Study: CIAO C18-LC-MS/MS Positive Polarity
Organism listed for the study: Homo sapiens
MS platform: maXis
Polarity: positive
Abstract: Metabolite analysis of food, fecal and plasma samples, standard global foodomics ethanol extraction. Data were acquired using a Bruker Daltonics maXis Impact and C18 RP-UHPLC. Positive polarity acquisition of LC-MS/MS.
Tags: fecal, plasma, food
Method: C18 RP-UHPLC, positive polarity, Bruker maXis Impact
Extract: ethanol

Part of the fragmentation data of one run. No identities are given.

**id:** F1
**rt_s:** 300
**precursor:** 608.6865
Mass;Relative intensity
133.082;100
89.056;77
177.107;40
102.064;37
124.076;34
80.051;17
73.026;17
87.041;17
146.089;11
155.094;8
144.072;8
180.096;6
134.086;6
221.132;6
//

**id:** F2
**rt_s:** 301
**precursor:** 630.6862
Mass;Relative intensity
133.081;100
89.057;63
177.107;49
144.072;28
124.076;21
102.064;20
166.085;19
221.132;15
146.089;13
628.996;11
628.661;11
73.025;10
87.041;9
80.051;9
//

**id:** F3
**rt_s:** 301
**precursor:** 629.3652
Mass;Relative intensity
133.081;100
89.056;72
177.107;50
124.077;25
144.072;23
166.084;22
102.064;22
221.133;17
155.094;11
146.088;10
87.041;9
188.098;8
80.051;7
73.026;7
//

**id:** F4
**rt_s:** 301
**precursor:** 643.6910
Mass;Relative intensity
133.081;100
89.056;62
177.106;55
144.072;35
166.085;23
124.077;23
102.064;22
221.132;16
146.089;14
188.098;11
87.041;9
155.094;8
73.025;8
134.085;7
//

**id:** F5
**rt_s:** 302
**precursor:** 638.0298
Mass;Relative intensity
133.080;100
89.055;74
177.105;39
124.075;31
102.063;31
80.051;17
146.088;13
73.025;12
87.040;11
144.071;10
155.093;8
221.130;8
131.065;6
166.083;6
//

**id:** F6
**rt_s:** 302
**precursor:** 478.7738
Mass;Relative intensity
133.080;100
89.056;94
102.063;44
73.025;31
177.105;30
124.076;28
80.051;17
146.088;14
87.040;14
90.059;9
137.054;8
437.218;6
123.073;5
131.065;5
//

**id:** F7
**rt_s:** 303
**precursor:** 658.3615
Mass;Relative intensity
133.080;100
89.055;59
177.105;50
144.071;32
124.075;21
102.063;20
166.083;19
221.130;14
146.087;11
87.040;10
188.095;10
73.025;8
131.065;8
155.092;7
//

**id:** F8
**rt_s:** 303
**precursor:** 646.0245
Mass;Relative intensity
133.080;100
89.056;56
177.105;54
124.075;24
144.070;20
146.088;19
102.063;18
166.082;16
188.095;13
643.664;12
221.130;10
155.092;10
643.330;9
87.041;9
//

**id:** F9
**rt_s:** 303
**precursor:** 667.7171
Mass;Relative intensity
133.081;100
89.056;74
177.106;42
124.076;31
102.063;27
146.089;15
87.040;14
80.051;13
144.072;13
155.093;12
73.025;11
221.131;10
166.083;7
134.084;7
//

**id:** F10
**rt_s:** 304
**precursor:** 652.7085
Mass;Relative intensity
133.081;100
89.056;65
177.106;39
102.063;33
124.076;30
73.025;14
155.093;14
87.040;13
146.089;13
80.051;12
144.071;9
131.065;9
221.131;7
134.084;6
//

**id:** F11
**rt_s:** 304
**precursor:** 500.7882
Mass;Relative intensity
133.081;100
89.056;98
102.063;39
73.025;37
124.076;32
177.106;29
80.051;23
87.040;20
146.089;10
134.085;8
155.093;8
221.130;6
174.067;6
90.059;5
//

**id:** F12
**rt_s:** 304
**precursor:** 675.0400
Mass;Relative intensity
133.081;100
89.056;63
177.106;50
144.071;35
124.076;25
166.084;20
102.064;18
146.088;15
673.021;14
672.687;13
221.131;12
188.096;11
87.040;10
73.025;8
//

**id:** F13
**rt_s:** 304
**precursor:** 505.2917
Mass;Relative intensity
133.081;100
89.056;90
177.106;52
102.063;40
73.025;32
124.076;32
146.088;17
87.040;16
80.051;15
144.070;15
437.225;13
481.250;9
393.197;9
221.130;9
//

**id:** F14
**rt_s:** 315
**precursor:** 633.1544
Mass;Relative intensity
133.089;100
89.062;74
177.117;40
102.070;36
124.083;34
73.030;18
80.056;16
87.046;15
146.098;14
155.103;12
221.144;8
144.080;8
131.074;6
166.094;6
//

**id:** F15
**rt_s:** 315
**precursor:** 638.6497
Mass;Relative intensity
133.089;100
89.062;67
177.117;53
102.070;34
124.083;32
144.081;23
166.095;18
146.097;18
87.046;14
221.144;13
73.030;12
80.056;12
188.108;9
155.103;8
//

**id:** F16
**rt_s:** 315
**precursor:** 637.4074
Mass;Relative intensity
133.089;100
89.062;69
177.117;51
102.070;32
124.083;31
144.080;20
146.098;15
87.046;14
166.094;14
80.056;13
73.030;13
221.144;12
155.103;11
188.108;7
//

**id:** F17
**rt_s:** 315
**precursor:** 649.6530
Mass;Relative intensity
133.089;100
89.061;66
177.117;52
124.084;33
102.070;30
144.080;26
166.094;19
146.097;17
221.144;14
87.046;13
80.056;11
73.030;11
188.108;10
155.102;8
//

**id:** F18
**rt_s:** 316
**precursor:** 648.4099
Mass;Relative intensity
133.089;100
89.062;64
177.117;50
124.083;31
102.070;27
144.080;20
166.094;16
146.098;16
87.046;13
80.056;13
221.145;11
73.029;10
155.102;8
188.109;7
//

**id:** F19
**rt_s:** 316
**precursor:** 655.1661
Mass;Relative intensity
133.089;100
89.061;73
177.116;41
102.069;35
124.083;34
73.029;18
146.097;17
87.046;17
80.056;16
155.102;10
144.080;8
131.073;7
221.144;7
134.092;6
//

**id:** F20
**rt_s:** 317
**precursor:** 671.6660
Mass;Relative intensity
133.089;100
89.061;61
177.116;53
124.083;31
102.070;29
144.080;23
146.097;18
166.094;16
221.144;14
87.046;12
80.056;11
73.029;10
188.107;10
155.102;9
//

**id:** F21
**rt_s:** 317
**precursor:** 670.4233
Mass;Relative intensity
133.089;100
89.061;64
177.117;52
124.083;33
102.069;28
144.080;22
146.097;19
166.094;16
87.046;14
80.056;12
221.144;12
73.030;11
155.103;10
134.092;8
//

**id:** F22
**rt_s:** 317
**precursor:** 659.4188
Mass;Relative intensity
133.089;100
89.061;63
177.116;45
124.083;32
102.069;29
146.097;19
144.080;18
87.046;15
80.056;13
166.093;13
221.144;12
73.030;11
155.102;10
134.092;9
//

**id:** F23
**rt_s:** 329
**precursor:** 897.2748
Mass;Relative intensity
133.082;100
89.057;52
177.107;49
124.077;32
102.064;25
146.089;21
87.041;15
155.095;14
221.133;13
168.102;10
131.066;9
117.087;8
80.052;8
175.091;7
//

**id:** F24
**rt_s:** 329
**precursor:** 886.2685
Mass;Relative intensity
133.082;100
177.107;53
89.057;50
124.077;34
102.064;26
146.090;22
155.095;15
87.041;15
221.133;14
168.102;11
117.088;8
175.091;8
131.066;8
80.052;8
//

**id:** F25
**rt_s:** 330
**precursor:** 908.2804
Mass;Relative intensity
133.082;100
177.107;52
89.057;51
124.077;32
102.064;24
146.090;23
155.095;15
87.041;15
221.133;14
168.102;10
131.066;9
175.091;9
117.087;9
80.052;8
//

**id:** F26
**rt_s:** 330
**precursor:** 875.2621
Mass;Relative intensity
133.082;100
89.057;53
177.107;51
124.077;38
102.064;28
146.090;23
155.095;15
87.041;14
221.133;11
168.102;11
131.066;9
175.092;8
80.052;8
117.088;8
//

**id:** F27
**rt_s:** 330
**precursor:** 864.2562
Mass;Relative intensity
133.082;100
89.057;55
177.107;49
124.077;34
102.064;29
146.090;23
87.041;14
155.095;13
221.132;12
117.087;10
131.066;9
80.052;9
168.102;7
175.091;7
//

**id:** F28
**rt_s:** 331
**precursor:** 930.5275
Mass;Relative intensity
133.080;100
89.055;52
177.104;50
124.075;31
146.087;24
102.062;22
221.129;13
87.040;13
155.092;13
131.064;10
168.099;10
175.088;9
117.085;8
144.070;7
//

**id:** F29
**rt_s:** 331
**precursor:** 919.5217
Mass;Relative intensity
133.080;100
177.104;51
89.055;50
124.075;27
102.062;24
146.087;21
87.040;15
221.129;14
155.091;13
168.100;9
131.064;9
117.085;8
134.083;7
175.088;7
//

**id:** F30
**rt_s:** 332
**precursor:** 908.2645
Mass;Relative intensity
133.079;100
177.104;52
89.055;50
124.075;34
146.087;25
102.062;23
155.091;14
87.040;12
168.099;11
221.128;11
131.064;9
80.050;7
175.088;7
73.024;7
//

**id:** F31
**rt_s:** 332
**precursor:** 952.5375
Mass;Relative intensity
133.080;100
177.104;53
89.055;48
124.075;29
102.063;21
146.087;20
221.129;14
87.039;13
155.092;13
168.099;10
166.082;9
175.088;9
144.070;8
117.085;8
//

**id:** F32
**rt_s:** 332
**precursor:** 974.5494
Mass;Relative intensity
133.079;100
89.055;57
177.104;52
124.074;27
102.062;19
146.087;18
221.128;16
87.039;15
144.070;10
166.082;10
155.092;10
168.099;9
131.064;9
175.088;9
//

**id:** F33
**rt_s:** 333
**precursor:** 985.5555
Mass;Relative intensity
133.079;100
177.104;55
89.055;46
124.075;23
146.087;17
221.128;15
102.062;14
87.039;13
155.092;12
166.083;12
144.070;12
175.088;10
131.064;10
117.085;9
//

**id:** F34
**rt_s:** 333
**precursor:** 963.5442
Mass;Relative intensity
133.079;100
177.104;55
89.055;53
124.074;28
146.086;21
102.062;17
87.039;13
155.092;13
221.128;11
144.070;11
166.082;11
117.085;9
131.064;9
168.099;8
//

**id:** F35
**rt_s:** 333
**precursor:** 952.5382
Mass;Relative intensity
133.079;100
89.055;54
177.104;49
124.075;29
102.062;22
146.086;20
221.128;14
87.039;13
168.099;12
155.092;11
175.088;10
144.070;10
131.064;8
117.084;8
//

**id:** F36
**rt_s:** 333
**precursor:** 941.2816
Mass;Relative intensity
133.079;100
177.104;51
89.055;45
124.074;30
146.086;24
102.062;18
221.128;14
155.092;13
87.040;13
168.100;12
117.085;11
131.064;9
80.050;9
144.069;9
//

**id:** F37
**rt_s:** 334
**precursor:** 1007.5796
Mass;Relative intensity
133.081;100
177.107;51
89.056;47
124.077;19
102.064;17
166.085;15
146.089;15
221.132;15
144.073;14
87.041;11
175.090;11
188.097;10
117.087;8
168.102;8
//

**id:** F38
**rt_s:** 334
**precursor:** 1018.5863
Mass;Relative intensity
133.082;100
177.107;63
89.056;49
124.077;23
166.084;21
146.089;19
144.072;16
221.131;15
87.041;15
102.064;14
117.087;12
188.098;12
175.091;10
155.095;10
//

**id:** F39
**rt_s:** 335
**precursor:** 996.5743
Mass;Relative intensity
133.082;100
89.056;55
177.107;48
124.077;26
146.089;17
102.064;17
221.132;15
166.085;15
144.072;14
87.041;13
188.096;13
155.094;12
175.091;10
117.087;10
//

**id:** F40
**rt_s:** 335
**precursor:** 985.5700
Mass;Relative intensity
133.081;100
177.107;48
89.056;41
124.076;20
146.089;17
87.041;16
155.094;16
166.085;14
102.064;12
144.072;12
221.130;10
175.088;8
131.066;8
168.101;8
//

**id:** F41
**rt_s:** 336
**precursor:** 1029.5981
Mass;Relative intensity
133.082;100
177.108;53
89.058;46
124.077;25
87.041;18
102.064;18
146.091;18
117.088;14
188.099;14
221.136;13
144.074;9
166.086;9
175.093;8
113.056;8
//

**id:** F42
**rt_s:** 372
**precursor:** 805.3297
Mass;Relative intensity
776.313;100
748.318;40
777.316;38
369.083;35
662.282;31
749.323;31
716.293;27
663.288;21
383.085;14
384.091;12
722.304;11
717.296;10
754.332;10
506.167;9
//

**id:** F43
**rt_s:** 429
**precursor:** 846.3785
Mass;Relative intensity
814.353;100
754.330;70
755.335;48
422.131;46
815.355;43
379.125;43
359.065;37
333.086;31
423.132;30
360.072;19
380.133;18
195.098;17
151.073;17
692.277;17
//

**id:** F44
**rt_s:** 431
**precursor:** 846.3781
Mass;Relative intensity
814.352;100
754.330;89
422.134;86
359.064;71
379.128;66
815.353;64
423.135;48
333.085;43
755.334;42
380.132;34
405.109;24
816.357;23
360.070;23
123.078;22
//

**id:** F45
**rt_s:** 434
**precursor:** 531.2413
Mass;Relative intensity
529.226;100
531.242;86
123.040;19
239.179;15
461.200;14
197.077;11
97.063;9
267.119;9
237.108;7
123.078;7
179.104;7
181.084;7
271.116;6
255.119;6
//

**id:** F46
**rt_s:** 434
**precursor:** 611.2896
Mass;Relative intensity
611.284;100
123.040;41
181.083;34
193.081;31
209.077;26
538.258;25
567.298;24
137.055;22
235.129;22
237.107;22
255.117;20
123.078;20
295.112;19
253.104;18
//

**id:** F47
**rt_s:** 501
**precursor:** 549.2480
Mass;Relative intensity
549.247;100
521.253;7
490.235;3
522.252;3
123.040;3
123.079;2
523.267;2
181.081;2
462.239;2
547.397;2
195.098;2
255.117;2
137.055;2
197.076;1
//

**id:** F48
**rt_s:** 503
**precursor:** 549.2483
Mass;Relative intensity
549.248;100
547.395;5
123.040;5
137.056;5
123.077;5
255.120;4
521.252;4
279.115;4
547.352;4
522.258;4
197.077;4
179.104;3
523.265;3
211.092;3
//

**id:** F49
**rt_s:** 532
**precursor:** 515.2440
Mass;Relative intensity
257.246;100
123.040;49
137.056;37
197.076;36
181.083;35
239.234;27
275.258;27
209.077;27
255.119;26
267.117;20
237.107;19
256.258;19
97.064;17
193.082;17
//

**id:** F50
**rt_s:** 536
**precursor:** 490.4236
Mass;Relative intensity
104.069;100
123.079;14
490.424;12
487.374;12
209.077;12
123.040;11
197.076;9
137.057;9
105.073;8
95.084;6
97.064;6
488.381;6
109.100;5
193.080;5
//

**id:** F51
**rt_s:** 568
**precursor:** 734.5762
Mass;Relative intensity
524.502;100
542.514;56
525.507;37
270.278;27
506.493;22
543.515;21
252.268;11
254.245;10
507.493;9
288.289;9
271.280;7
123.040;6
255.120;6
181.082;5
//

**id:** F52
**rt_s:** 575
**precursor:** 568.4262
Mass;Relative intensity
145.099;100
119.084;74
157.099;65
159.115;65
185.131;58
133.100;57
209.131;57
197.130;56
171.116;54
173.131;52
183.115;50
211.146;49
175.147;47
147.115;46
//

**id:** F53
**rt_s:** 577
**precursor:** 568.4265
Mass;Relative intensity
145.100;100
119.084;76
157.099;69
159.115;62
133.099;60
171.115;58
173.131;57
209.131;54
185.131;51
183.115;47
175.146;47
121.099;46
143.084;45
197.131;45
//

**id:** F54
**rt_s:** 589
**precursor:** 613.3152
Mass;Relative intensity
123.041;100
181.082;75
329.155;69
209.077;53
197.076;52
137.056;51
195.097;48
255.118;47
123.079;42
237.108;41
341.157;39
313.161;39
295.150;35
193.083;30
//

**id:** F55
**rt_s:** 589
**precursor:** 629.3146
Mass;Relative intensity
329.155;100
123.040;65
181.081;56
255.118;50
209.077;43
197.078;41
137.057;40
313.161;36
195.099;31
123.080;29
323.147;29
341.156;28
311.144;25
221.114;23
//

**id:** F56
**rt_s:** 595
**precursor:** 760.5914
Mass;Relative intensity
550.518;100
568.529;62
551.522;47
532.504;27
296.293;26
569.531;23
264.267;19
255.119;13
552.523;11
533.513;11
314.305;11
123.040;11
209.076;10
197.079;9
//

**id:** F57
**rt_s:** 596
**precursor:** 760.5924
Mass;Relative intensity
550.519;100
568.529;62
551.522;35
296.293;33
569.530;25
532.508;25
255.119;17
123.040;15
197.078;15
264.268;14
570.540;13
209.076;13
137.057;12
533.509;11
//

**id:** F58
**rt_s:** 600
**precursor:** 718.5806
Mass;Relative intensity
508.507;100
526.519;47
509.511;34
284.293;22
527.521;18
255.118;16
329.154;15
197.076;12
137.056;11
266.285;10
715.552;10
123.040;10
195.096;10
181.082;9
//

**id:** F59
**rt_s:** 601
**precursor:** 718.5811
Mass;Relative intensity
508.506;100
526.518;44
509.511;32
123.039;29
284.292;28
197.077;26
329.157;22
255.119;19
209.077;16
137.056;16
527.522;16
387.196;15
123.078;14
237.108;13
//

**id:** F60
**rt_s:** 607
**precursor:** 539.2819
Mass;Relative intensity
282.279;100
123.079;62
123.039;59
181.083;48
295.150;46
537.284;44
137.095;39
237.108;37
109.100;37
177.087;31
197.076;31
193.080;30
223.092;30
179.066;30
//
